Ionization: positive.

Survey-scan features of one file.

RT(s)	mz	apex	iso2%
634	111.985	2.3e1	-
634	186.959	5.5e1	-
634	261.224	3.0e1	-
634	145.928	1.2e1	-
635	115.967	3.3e1	-
636	186.953	4.5e1	-
636	243.877	1.2e1	-
637	113.015	2.3e1	-
638	112.957	1.6e1	-
638	101.070	1.1e1	-
639	112.515	1.6e1	-
639	100.006	1.3e1	-
640	139.988	5.0e1	-
640	476.279	7.1e1	-
640	186.960	5.6e1	-
640	111.985	2.4e1	-
641	153.981	1.2e1	-
642	115.965	3.6e1	-
642	112.517	2.4e1	-
643	143.960	3.9e1	-
643	145.957	1.3e1	-
643	165.985	1.7e1	-
644	100.508	3.9e1	-
645	111.520	3.8e1	-
646	241.886	4.2e1	-
646	140.992	2.3e1	-
646	169.977	1.9e1	-
646	156.991	1.4e1	-
647	143.957	3.1e1	-
647	184.986	3.8e1	-
647	156.976	1.2e1	-
648	520.277	3.4e1	-
649	112.520	1.7e1	-
650	117.956	1.3e1	-
650	100.009	1.2e1	-
651	140.999	2.1e1	-
653	143.961	4.2e1	-
654	111.523	2.9e1	-
654	241.888	2.8e1	-
655	130.967	4.7e1	-
656	241.884	3.3e1	-
656	113.016	1.9e1	-
656	243.891	1.2e1	-
657	159.966	1.8e1	-
658	144.986	1.1e1	-
660	577.271	1.7e1	-
660	169.976	1.6e1	-
660	140.996	2.8e1	-
661	139.987	5.1e1	-
662	165.982	1.6e1	-
662	114.968	1.3e1	-
662	143.957	3.1e1	-
663	112.958	2.3e1	-
663	182.963	1.7e1	-
663	153.985	1.2e1	-
664	184.986	4.1e1	-
665	159.964	2.1e1	-
666	154.992	2.4e1	-
666	258.886	1.5e1	-
667	111.982	3.3e1	-
667	112.517	2.2e1	-
668	487.244	2.1e1	-
668	505.256	3.2e1	-
668	577.281	1.6e1	-
668	559.164	1.4e1	-
669	243.881	1.3e1	-
669	100.012	1.2e1	-
669	157.998	1.1e1	-
669	527.243	3.0e1	-
670	186.959	6.6e1	-
671	478.292	6.8e1	-
671	159.966	1.4e1	-
671	527.232	3.2e1	-
672	186.963	5.8e1	-
672	115.963	2.8e1	-
672	113.964	6.6e1	-
672	117.961	1.9e1	-
673	154.992	2.2e1	-
673	145.955	1.9e1	-
675	169.986	1.4e1	-
676	111.980	2.0e1	-
676	140.995	1.8e1	-
676	243.886	1.7e1	-
677	487.247	2.3e1	-
677	144.980	1.1e1	-
677	635.189	2.2e1	-
677	112.520	2.2e1	-
677	637.190	1.1e1	-
678	165.982	1.2e1	-
678	186.959	5.6e1	-
678	241.883	3.5e1	-
679	101.070	1.5e1	-
679	579.281	6.5e1	-
679	115.967	3.4e1	-
679	635.202	2.5e1	-
679	335.259	1.3e1	-
680	128.952	4.8e1	-
680	111.520	3.6e1	-
681	523.288	1.7e1	-
681	112.516	2.2e1	-
681	142.990	1.5e1	-
682	140.989	2.7e1	-
682	596.308	1.1e1	-
682	184.982	3.7e1	-
684	139.988	5.3e1	-
684	632.205	2.0e1	-
684	112.959	1.9e1	-
685	143.960	3.8e1	-
685	111.984	2.2e1	-
685	159.961	1.3e1	-
686	114.968	1.1e1	-
687	241.887	3.3e1	-
687	101.071	1.5e1	-
687	145.928	1.2e1	-
687	139.986	4.7e1	-
687	113.015	2.4e1	-
689	632.191	1.8e1	-
689	619.247	1.2e1	-
689	159.969	1.2e1	-
690	469.236	6.7e1	-
690	542.319	2.4e1	-
690	258.889	1.8e1	-
690	527.237	5.9e1	-
690	115.967	2.7e1	-
690	528.250	1.8e1	-
690	336.265	1.7e1	-
690	229.045	1.2e1	-
691	559.173	1.9e1	-
691	558.171	2.0e1	-
691	144.984	1.2e1	-
692	488.254	4.5e1	-
692	507.273	1.9e1	-
692	537.307	4.6e1	-
692	563.170	1.3e1	-
693	353.273	6.5e1	-
694	139.990	4.9e1	-
694	532.343	1.3e1	-
694	169.980	1.3e1	-
695	143.961	4.2e1	-
695	507.265	2.0e1	-
695	563.183	1.2e1	-
697	529.249	2.4e1	-
697	223.990	1.5e1	-
697	113.965	6.1e1	-
697	635.200	2.6e1	-
698	115.967	3.0e1	-
698	165.986	2.2e1	-
698	537.304	5.0e1	-
698	558.171	1.9e1	-
699	527.244	5.1e1	-
699	542.323	1.6e1	-
699	528.223	1.6e1	-
699	184.982	4.4e1	-
699	560.169	1.4e1	-
700	334.244	2.3e1	-
700	580.291	1.8e1	-
701	128.953	3.6e1	-
701	140.957	1.3e1	-
701	171.995	1.1e1	-
701	279.232	3.6e1	-
702	141.960	7.1e1	-
702	353.266	5.0e1	-
702	111.984	1.7e1	-
702	139.988	6.2e1	-
702	145.934	1.6e1	-
703	337.277	2.5e1	-
703	597.313	1.6e1	-
704	115.967	3.2e1	-
704	117.964	1.4e1	-
704	184.982	4.7e1	-
704	153.983	1.6e1	-
705	579.290	5.4e1	-
705	140.997	3.3e1	-
705	601.272	1.1e1	-
706	597.293	1.3e1	-
706	102.028	1.2e1	-
706	130.968	3.7e1	-
706	128.951	3.6e1	-
706	182.989	2.2e1	-
707	241.885	3.1e1	-
707	165.981	2.2e1	-
707	140.956	2.2e1	-
707	184.989	4.9e1	-
707	522.286	4.3e1	-
707	100.012	1.7e1	-
708	140.991	3.4e1	-
709	138.975	1.9e1	-
709	101.072	1.8e1	-
710	496.342	1.9e1	-
711	130.965	2.4e1	-
711	142.991	1.8e1	-
711	169.978	1.3e1	-
712	110.018	5.0e1	-
712	337.271	2.4e1	-
713	112.965	1.6e1	-
713	335.255	2.7e1	-
713	165.991	2.2e1	-
714	241.887	3.5e1	-
715	130.969	2.8e1	-
716	140.953	2.0e1	-
